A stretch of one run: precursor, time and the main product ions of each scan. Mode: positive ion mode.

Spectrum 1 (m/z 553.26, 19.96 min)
mass | rel_int
:-: | :-:
176.9734 | 303
221.0972 | 215
227.2110 | 124
265.1142 | 177
271.1268 | 386
283.1403 | 116
309.0734 | 67
315.0439 | 427
327.2194 | 95
353.0848 | 113
359.0696 | 57
371.1674 | 999
377.2233 | 33
403.1760 | 35
421.3147 | 48
465.2422 | 300
509.2163 | 263
535.0131 | 39

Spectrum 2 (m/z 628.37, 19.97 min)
mass | rel_int
:-: | :-:
415.1945 | 375
567.2183 | 49
601.1799 | 107
611.2028 | 999
612.2842 | 59

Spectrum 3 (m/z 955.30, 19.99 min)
mass | rel_int
:-: | :-:
555.1578 | 207
627.0454 | 999
628.1610 | 47
645.1320 | 503
677.1115 | 355

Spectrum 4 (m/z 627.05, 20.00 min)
mass | rel_int
:-: | :-:
551.0738 | 73
555.1268 | 999
567.1223 | 38
568.2654 | 31
595.1520 | 115
609.1642 | 316

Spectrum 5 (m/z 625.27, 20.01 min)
mass | rel_int
:-: | :-:
177.1241 | 60
211.0696 | 36
221.0674 | 136
265.0878 | 101
309.0273 | 88
327.2454 | 109
343.1165 | 124
353.0724 | 30
371.2376 | 110
397.1357 | 48
415.2403 | 999
537.1986 | 88
581.2106 | 89

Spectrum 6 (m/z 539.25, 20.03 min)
mass | rel_int
:-: | :-:
177.0659 | 285
212.9061 | 52
221.0851 | 231
257.1736 | 414
265.0621 | 206
283.1509 | 97
301.2082 | 430
309.1347 | 133
327.2501 | 145
344.6755 | 41
353.2365 | 69
363.3568 | 47
371.1768 | 999
407.4172 | 79
451.3783 | 349
495.3218 | 216

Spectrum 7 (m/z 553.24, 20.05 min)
mass | rel_int
:-: | :-:
177.0328 | 296
221.1174 | 211
227.1878 | 210
265.1029 | 264
271.0119 | 381
283.1243 | 118
309.1235 | 131
315.1325 | 488
327.1745 | 139
353.1415 | 81
371.1620 | 999
421.3754 | 67
465.3318 | 330
509.3050 | 315

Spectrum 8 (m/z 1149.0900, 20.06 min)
mass | rel_int
:-: | :-:
677.2614 | 43
869.4270 | 39
870.3064 | 37
953.3169 | 157
954.7858 | 317
955.5059 | 999
961.3628 | 108
962.4445 | 59

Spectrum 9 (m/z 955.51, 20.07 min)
mass | rel_int
:-: | :-:
555.2668 | 240
557.2192 | 31
627.1651 | 999
628.2662 | 95
645.1592 | 573
676.4620 | 57
677.1739 | 584
678.2078 | 47

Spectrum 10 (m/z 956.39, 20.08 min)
mass | rel_int
:-: | :-:
555.1625 | 188
556.1512 | 73
627.1237 | 999
628.1340 | 449
629.2012 | 63
645.0919 | 533
646.1641 | 240
677.1926 | 377
678.2067 | 150
923.3550 | 40

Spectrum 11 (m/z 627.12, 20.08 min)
mass | rel_int
:-: | :-:
551.0549 | 103
552.2393 | 32
555.1060 | 999
556.2000 | 350
567.2084 | 42
595.0879 | 93
596.1611 | 45
609.1701 | 269
610.1602 | 113

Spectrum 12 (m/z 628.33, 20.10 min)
mass | rel_int
:-: | :-:
309.0520 | 31
415.2087 | 397
567.1673 | 44
601.2878 | 151
611.2471 | 999

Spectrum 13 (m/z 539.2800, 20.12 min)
mass | rel_int
:-: | :-:
161.0748 | 32
177.0908 | 327
212.9740 | 80
221.0690 | 175
257.1665 | 426
265.1422 | 179
283.1049 | 133
300.9508 | 483
309.0507 | 113
327.1303 | 105
353.0693 | 113
363.3917 | 56
371.1634 | 999
407.3222 | 54
451.3307 | 320
495.2396 | 247
521.0373 | 61

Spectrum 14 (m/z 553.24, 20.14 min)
mass | rel_int
:-: | :-:
177.0677 | 303
195.1017 | 35
221.0500 | 159
227.2255 | 304
265.1554 | 125
271.1497 | 451
283.0897 | 67
309.0764 | 127
315.0394 | 383
327.2554 | 111
353.1759 | 112
359.0933 | 53
371.2383 | 999
377.2843 | 37
421.3130 | 42
446.7742 | 44
465.3253 | 263
509.3744 | 223

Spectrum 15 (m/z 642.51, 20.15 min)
mass | rel_int
:-: | :-:
221.0541 | 31
309.1521 | 33
343.1202 | 44
415.2215 | 282
615.2348 | 97
625.2743 | 999
626.3613 | 163

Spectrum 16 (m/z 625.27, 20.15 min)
mass | rel_int
:-: | :-:
177.0247 | 41
221.1798 | 80
265.0536 | 75
309.1113 | 46
327.1880 | 82
343.0278 | 131
353.2214 | 54
371.2920 | 111
397.2606 | 35
415.2699 | 999
537.3376 | 112
581.4329 | 38

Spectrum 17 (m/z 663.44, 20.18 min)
mass | rel_int
:-: | :-:
495.2549 | 40
551.1956 | 358
552.3534 | 41
591.2295 | 63
607.2833 | 999
608.3380 | 106

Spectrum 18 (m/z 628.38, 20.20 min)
mass | rel_int
:-: | :-:
221.0322 | 33
415.2094 | 378
567.2332 | 63
601.1918 | 204
610.5902 | 102
611.2548 | 999
612.2312 | 45

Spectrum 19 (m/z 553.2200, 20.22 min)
mass | rel_int
:-: | :-:
161.1184 | 45
176.9884 | 245
221.0629 | 164
227.2233 | 406
265.1528 | 153
271.1229 | 356
283.1115 | 87
309.1208 | 84
315.1842 | 496
327.2043 | 79
353.1783 | 139
371.1953 | 999
377.3609 | 46
421.2703 | 49
447.0793 | 32
465.3176 | 255
509.3034 | 245
535.1238 | 81

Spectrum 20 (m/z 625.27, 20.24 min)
mass | rel_int
:-: | :-:
177.0488 | 112
221.0022 | 84
223.1554 | 45
264.9825 | 118
298.9035 | 34
309.0584 | 128
327.2576 | 129
343.1418 | 166
353.1976 | 38
371.1760 | 146
397.0106 | 32
415.2624 | 999
537.2109 | 90
581.2130 | 136

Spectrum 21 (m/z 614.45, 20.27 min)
mass | rel_int
:-: | :-:
327.2642 | 39
371.2059 | 32
415.1853 | 469
553.2048 | 269
554.2737 | 109
555.2098 | 52
597.1998 | 999
598.3132 | 67

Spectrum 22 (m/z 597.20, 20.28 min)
mass | rel_int
:-: | :-:
176.9208 | 98
221.0043 | 108
239.1352 | 31
265.0833 | 102
309.2481 | 55
327.2737 | 135
371.2533 | 49
397.3460 | 36
415.2046 | 999
509.3343 | 34
553.2664 | 36
579.3079 | 68

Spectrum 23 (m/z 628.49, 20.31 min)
mass | rel_int
:-: | :-:
221.1161 | 36
309.0840 | 33
415.1910 | 371
416.2999 | 33
567.1601 | 58
601.2756 | 275
609.1771 | 136
610.3683 | 128
611.2866 | 999
612.3354 | 127

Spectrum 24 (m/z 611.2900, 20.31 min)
mass | rel_int
:-: | :-:
177.0023 | 90
196.9083 | 34
221.0892 | 91
265.0996 | 70
309.2476 | 109
327.1100 | 70
329.1586 | 92
353.1218 | 53
371.2103 | 113
397.0993 | 38
415.1660 | 999
495.2396 | 123
522.0991 | 138
523.1612 | 184
524.2451 | 34
567.2885 | 57
582.2017 | 99

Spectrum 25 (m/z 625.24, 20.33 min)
mass | rel_int
:-: | :-:
177.0824 | 79
211.0444 | 55
221.0797 | 100
265.0743 | 94
283.1529 | 36
298.8913 | 44
309.1288 | 79
327.2377 | 84
343.0255 | 164
353.2067 | 56
371.2917 | 101
397.0208 | 48
415.2026 | 999
537.2090 | 81
581.2310 | 112

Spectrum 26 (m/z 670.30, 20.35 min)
mass | rel_int
:-: | :-:
601.2215 | 999
602.2094 | 258
610.2601 | 39
611.2661 | 134
612.2432 | 54
642.2686 | 80
643.1815 | 31
652.2825 | 78

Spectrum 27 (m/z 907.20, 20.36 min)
mass | rel_int
:-: | :-:
627.0818 | 65
628.2068 | 434
629.2276 | 999
630.2130 | 141

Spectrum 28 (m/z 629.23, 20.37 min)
mass | rel_int
:-: | :-:
495.1367 | 122
496.1658 | 68
523.1543 | 36
524.1983 | 52
525.2095 | 95
555.2012 | 55
556.2714 | 35
568.2471 | 90
569.2454 | 41
585.2200 | 35
596.1777 | 100
597.3059 | 42
601.2191 | 999
602.2590 | 65

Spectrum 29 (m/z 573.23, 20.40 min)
mass | rel_int
:-: | :-:
165.0304 | 39
173.1091 | 42
177.1010 | 102
221.0551 | 61
235.0373 | 152
247.1299 | 129
255.0890 | 145
265.1225 | 75
273.1351 | 43
278.9900 | 54
289.2070 | 40
291.1891 | 999
309.1536 | 54
317.2321 | 82
323.2235 | 56
335.1665 | 232
359.2227 | 78
403.1845 | 73
447.2280 | 477
485.2922 | 162
529.1694 | 144
554.6536 | 39

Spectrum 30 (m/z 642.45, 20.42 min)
mass | rel_int
:-: | :-:
343.1331 | 37
415.1979 | 233
625.2829 | 999
626.2709 | 103

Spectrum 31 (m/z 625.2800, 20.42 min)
mass | rel_int
:-: | :-:
176.9728 | 88
211.0046 | 33
221.0659 | 152
223.1092 | 48
255.2346 | 37
265.2032 | 86
298.8820 | 46
309.0106 | 80
327.1156 | 126
343.0862 | 181
353.1598 | 61
371.2208 | 99
397.1867 | 38
415.2000 | 999
537.2885 | 130
581.4165 | 95

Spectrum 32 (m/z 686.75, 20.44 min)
mass | rel_int
:-: | :-:
220.9812 | 44
340.9794 | 68
341.8893 | 88
429.0344 | 138
430.0277 | 99
431.0207 | 98
459.2304 | 62
489.3487 | 42
609.2371 | 217
625.1938 | 45
626.5897 | 170
627.2531 | 999
641.0628 | 117
642.2248 | 68
644.0812 | 66
653.2419 | 60
655.4765 | 56
667.1201 | 75
668.3158 | 423
669.2722 | 490
670.3434 | 149
676.6426 | 48

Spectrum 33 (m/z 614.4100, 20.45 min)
mass | rel_int
:-: | :-:
371.2420 | 31
415.1689 | 446
553.2465 | 192
554.2867 | 65
597.2241 | 999
598.1384 | 38

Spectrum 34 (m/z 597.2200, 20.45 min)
mass | rel_int
:-: | :-:
176.9456 | 108
182.8928 | 32
221.0226 | 74
223.0443 | 39
265.0909 | 64
283.2632 | 53
309.0919 | 67
311.0074 | 38
315.1884 | 57
327.2798 | 89
353.0876 | 37
371.2835 | 147
415.1411 | 999
509.3328 | 62
553.2297 | 91

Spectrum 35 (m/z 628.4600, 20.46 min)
mass | rel_int
:-: | :-:
329.0433 | 33
415.1800 | 244
567.1932 | 49
601.1824 | 165
609.2224 | 717
610.2282 | 354
611.2497 | 999
612.3406 | 76

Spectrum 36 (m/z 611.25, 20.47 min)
mass | rel_int
:-: | :-:
177.1369 | 69
221.0733 | 111
265.1333 | 119
309.0809 | 83
327.2298 | 113
329.1306 | 102
371.1909 | 79
397.0717 | 46
415.2846 | 999
494.4448 | 73
495.2637 | 481
496.2538 | 116
508.2935 | 65
522.2720 | 642
523.2318 | 364
524.1600 | 42
550.2273 | 58
551.2696 | 45
554.1218 | 71
566.1856 | 51
567.2659 | 104
582.2277 | 276

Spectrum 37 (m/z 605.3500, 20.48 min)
mass | rel_int
:-: | :-:
529.2595 | 60
545.2440 | 999
546.2077 | 507
547.1509 | 57
573.2512 | 37
587.2597 | 421
588.3611 | 130

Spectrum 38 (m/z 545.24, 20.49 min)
mass | rel_int
:-: | :-:
458.3070 | 38
473.1921 | 318
474.2873 | 57
483.1420 | 41
485.1745 | 242
486.1808 | 107
489.2399 | 34
490.2567 | 68
499.2010 | 999
500.1859 | 467
501.2403 | 126
502.2646 | 40
517.2128 | 299
518.2496 | 126

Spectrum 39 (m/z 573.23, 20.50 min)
mass | rel_int
:-: | :-:
165.0727 | 40
174.9572 | 55
177.1582 | 73
190.9973 | 50
221.0396 | 74
235.1163 | 123
247.1705 | 114
253.0767 | 47
255.1501 | 119
265.2087 | 46
279.1327 | 33
291.2618 | 999
315.1822 | 42
317.2264 | 68
323.1763 | 68
335.1883 | 272
359.1811 | 97
379.1300 | 50
403.1705 | 81
447.2551 | 568
485.2003 | 195
529.2528 | 176

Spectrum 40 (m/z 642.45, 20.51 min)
mass | rel_int
:-: | :-:
265.0876 | 33
343.1887 | 40
415.1663 | 239
625.2693 | 999
626.3605 | 112

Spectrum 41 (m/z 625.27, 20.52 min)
mass | rel_int
:-: | :-:
177.0611 | 70
210.8475 | 49
221.0329 | 117
223.1493 | 44
265.0621 | 125
283.1162 | 31
299.0120 | 63
309.1407 | 99
327.2704 | 107
343.1127 | 155
353.0469 | 48
371.2163 | 89
397.1440 | 42
415.1638 | 999
537.2681 | 165
581.2217 | 186

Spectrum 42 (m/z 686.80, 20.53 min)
mass | rel_int
:-: | :-:
341.0680 | 38
342.1957 | 45
385.2078 | 30
429.1312 | 44
430.0485 | 78
431.0303 | 55
609.1320 | 315
627.0865 | 999
641.3578 | 41
643.9473 | 37
644.7549 | 68
655.2549 | 38
667.6223 | 89
668.3631 | 296
669.3990 | 140
670.2803 | 69

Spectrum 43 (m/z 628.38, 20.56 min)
mass | rel_int
:-: | :-:
329.0657 | 39
415.1749 | 233
567.1541 | 58
568.1273 | 30
601.1855 | 93
609.2018 | 993
610.2499 | 513
611.2956 | 999
618.8906 | 35

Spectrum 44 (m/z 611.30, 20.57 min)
mass | rel_int
:-: | :-:
177.0099 | 96
197.0678 | 53
221.1436 | 135
223.0656 | 56
265.1843 | 82
309.1424 | 92
327.2522 | 103
329.0464 | 131
371.1874 | 59
415.2809 | 999
495.0618 | 775
496.1547 | 81
508.2422 | 122
521.5497 | 136
522.1537 | 545
523.1829 | 430
550.3224 | 137
554.1810 | 86
566.3092 | 82
567.2736 | 99
568.1696 | 54
582.1909 | 483

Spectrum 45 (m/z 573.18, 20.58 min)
mass | rel_int
:-: | :-:
165.0217 | 62
175.0065 | 59
176.9789 | 138
190.9991 | 64
221.0334 | 73
235.1635 | 134
247.2033 | 131
252.9751 | 44
255.1146 | 101
265.1484 | 69
289.1594 | 66
291.1995 | 999
317.1418 | 85
323.2076 | 62
335.0936 | 205
359.2227 | 90
403.1877 | 47
447.2625 | 484
485.2640 | 179
529.3181 | 145
554.3711 | 47
555.2460 | 159

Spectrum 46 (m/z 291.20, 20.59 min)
mass | rel_int
:-: | :-:
85.0053 | 65
118.9245 | 49
147.0479 | 346
165.0362 | 178
247.2262 | 999

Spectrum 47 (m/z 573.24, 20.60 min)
mass | rel_int
:-: | :-:
165.1017 | 59
175.0691 | 57
176.9735 | 102
191.1242 | 47
193.1322 | 45
221.0572 | 69
235.1186 | 130
247.1597 | 103
255.0856 | 128
265.0293 | 62
273.2021 | 49
279.1929 | 75
291.2414 | 999
317.2288 | 69
323.1320 | 60
335.1053 | 240
359.1824 | 113
378.9459 | 54
403.2084 | 50
447.2474 | 550
485.3256 | 162
529.2006 | 204

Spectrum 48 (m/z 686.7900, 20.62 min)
mass | rel_int
:-: | :-:
429.0043 | 44
430.0498 | 34
609.2793 | 254
627.1298 | 999
643.7635 | 39
644.6397 | 54
667.4066 | 49
668.3124 | 252
669.3320 | 125

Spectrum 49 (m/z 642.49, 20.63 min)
mass | rel_int
:-: | :-:
343.2029 | 31
415.2020 | 210
615.3721 | 32
625.2711 | 999
626.3776 | 105

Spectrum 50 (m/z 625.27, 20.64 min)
mass | rel_int
:-: | :-:
177.0062 | 107
221.1290 | 148
264.9946 | 65
283.1848 | 38
309.0895 | 103
327.1436 | 102
343.1816 | 149
353.2532 | 32
371.2545 | 143
397.0839 | 39
415.2236 | 999
537.2205 | 103
581.2560 | 101

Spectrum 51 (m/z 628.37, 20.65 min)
mass | rel_int
:-: | :-:
265.0490 | 31
329.0895 | 33
415.2686 | 239
567.2010 | 54
601.2210 | 46
609.2221 | 821
610.2407 | 376
611.2596 | 999

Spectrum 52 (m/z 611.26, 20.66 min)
mass | rel_int
:-: | :-:
177.0726 | 81
221.0490 | 86
265.0946 | 112
309.1031 | 110
327.1746 | 115
329.0556 | 145
353.1115 | 59
371.1728 | 96
415.2472 | 999
495.0915 | 735
496.2488 | 39
508.2517 | 72
522.1465 | 510
523.1965 | 492
549.5351 | 54
550.2529 | 145
554.0842 | 95
566.2482 | 53
567.2933 | 95
578.2327 | 62
582.1078 | 470
583.2599 | 46

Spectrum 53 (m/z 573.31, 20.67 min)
mass | rel_int
:-: | :-:
175.0947 | 49
177.0824 | 119
209.0390 | 47
221.0783 | 86
235.0211 | 133
247.1273 | 150
255.0409 | 125
265.1247 | 63
279.1162 | 73
291.1855 | 999
309.1161 | 47
317.1605 | 110
323.0679 | 61
335.1309 | 241
359.2153 | 77
378.9449 | 49
403.1612 | 61
447.1698 | 499
485.2487 | 186
529.2566 | 168
554.5378 | 60
555.3909 | 115

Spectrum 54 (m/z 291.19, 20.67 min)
mass | rel_int
:-: | :-:
85.0685 | 73
119.0833 | 58
147.0494 | 261
165.0265 | 194
176.9120 | 31
247.1891 | 999

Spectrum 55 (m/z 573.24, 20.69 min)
mass | rel_int
:-: | :-:
175.1586 | 34
177.0424 | 90
193.0699 | 38
221.0829 | 59
235.0963 | 103
247.2370 | 117
255.1050 | 109
265.0533 | 45
273.2010 | 37
279.2404 | 43
291.1491 | 999
305.0861 | 38
315.1758 | 35
317.2047 | 64
323.1221 | 48
335.1358 | 230
359.1338 | 87
378.9815 | 49
403.2664 | 44
447.1473 | 470
485.2056 | 144
529.1929 | 135

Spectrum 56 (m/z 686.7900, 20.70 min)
mass | rel_int
:-: | :-:
411.0612 | 37
430.0994 | 50
431.0414 | 39
517.3190 | 31
609.1667 | 305
627.1254 | 999
641.3907 | 70
643.9637 | 35
644.6632 | 34
668.3520 | 303
669.2847 | 154

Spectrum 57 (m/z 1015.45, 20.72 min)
mass | rel_int
:-: | :-:
437.1653 | 999
438.1817 | 84
485.4106 | 115
561.4060 | 160
631.0135 | 90
703.1018 | 130
721.2908 | 346
722.3069 | 136
734.3566 | 78
735.1933 | 152
736.1179 | 198
737.2543 | 245
769.2791 | 118
932.4672 | 284
933.5101 | 230
953.6170 | 108
979.9897 | 102
982.4606 | 172
983.4356 | 118
996.0427 | 142
997.4485 | 725
998.5161 | 397

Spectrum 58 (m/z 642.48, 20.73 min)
mass | rel_int
:-: | :-:
221.1042 | 35
265.0510 | 34
343.2236 | 41
415.1824 | 239
615.2076 | 41
624.7225 | 63
625.3268 | 999
626.3629 | 120

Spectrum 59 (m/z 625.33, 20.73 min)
mass | rel_int
:-: | :-:
177.1046 | 64
210.9446 | 65
221.1283 | 126
265.0846 | 99
283.1931 | 31
309.1447 | 136
327.1981 | 110
343.0581 | 206
353.0495 | 45
371.3026 | 93
415.1399 | 999
537.3808 | 107
581.2988 | 96

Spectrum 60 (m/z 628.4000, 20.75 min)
mass | rel_int
:-: | :-:
265.1267 | 31
329.0422 | 30
415.2207 | 224
567.1962 | 55
601.3240 | 39
609.1820 | 790
610.2712 | 465
611.2747 | 999
618.5948 | 45

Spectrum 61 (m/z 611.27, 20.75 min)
mass | rel_int
:-: | :-:
177.0456 | 91
197.0699 | 48
221.0531 | 130
265.1225 | 109
309.1501 | 136
327.1467 | 111
328.9702 | 105
353.1920 | 77
371.2384 | 133
415.2075 | 999
494.4388 | 110
495.1815 | 564
496.1389 | 58
508.2143 | 54
521.2671 | 82
522.1700 | 551
523.1603 | 493
550.1769 | 124
554.1463 | 117
566.2135 | 62
567.2109 | 158
582.1303 | 449

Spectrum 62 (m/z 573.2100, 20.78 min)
mass | rel_int
:-: | :-:
165.1204 | 49
175.1155 | 44
177.0138 | 107
221.1036 | 78
235.1174 | 155
247.1910 | 130
255.0279 | 104
265.0897 | 92
273.1998 | 51
279.1075 | 62
289.2744 | 43
291.2543 | 999
315.0806 | 46
317.2117 | 88
323.1641 | 89
335.1685 | 217
359.0814 | 116
379.0865 | 53
403.0762 | 65
447.1757 | 536
485.2439 | 187
529.3018 | 162

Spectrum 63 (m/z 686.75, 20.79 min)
mass | rel_int
:-: | :-:
342.3341 | 54
385.2615 | 31
411.1786 | 78
429.0257 | 100
430.1357 | 68
431.0234 | 44
459.2966 | 32
489.3757 | 52
517.3951 | 91
547.1561 | 30
609.2354 | 379
624.5541 | 34
626.4216 | 57
627.1172 | 999
641.4459 | 79
644.1448 | 61
644.9109 | 56
667.3060 | 75
668.3488 | 421
669.4234 | 286

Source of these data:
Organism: Ostreococcus marinus
Instrument: LTQ XL
Study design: Total lipid extracts of five marine eukaryotic phytoplankton cultures were profiled by intact polar lipid mass spectrometry in positive mode. The design compares lipid profiles across different phytoplankton species, with one Pelagomonas culture grown without iron.
Preparation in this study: Total lipid extracts of phytoplankton cultures analysed by LC-MS on an LTQ XL in positive ion mode.
Extract: total lipid extract
Method: LTQ XL, positive mode
Dataset: Eukaryotic marine phytoplankton cultures total lipid extracts positive mode
Keywords: intact polar lipids, eukaryotic marine phytoplankton, phytoplankton cultures, lipids
MassIVE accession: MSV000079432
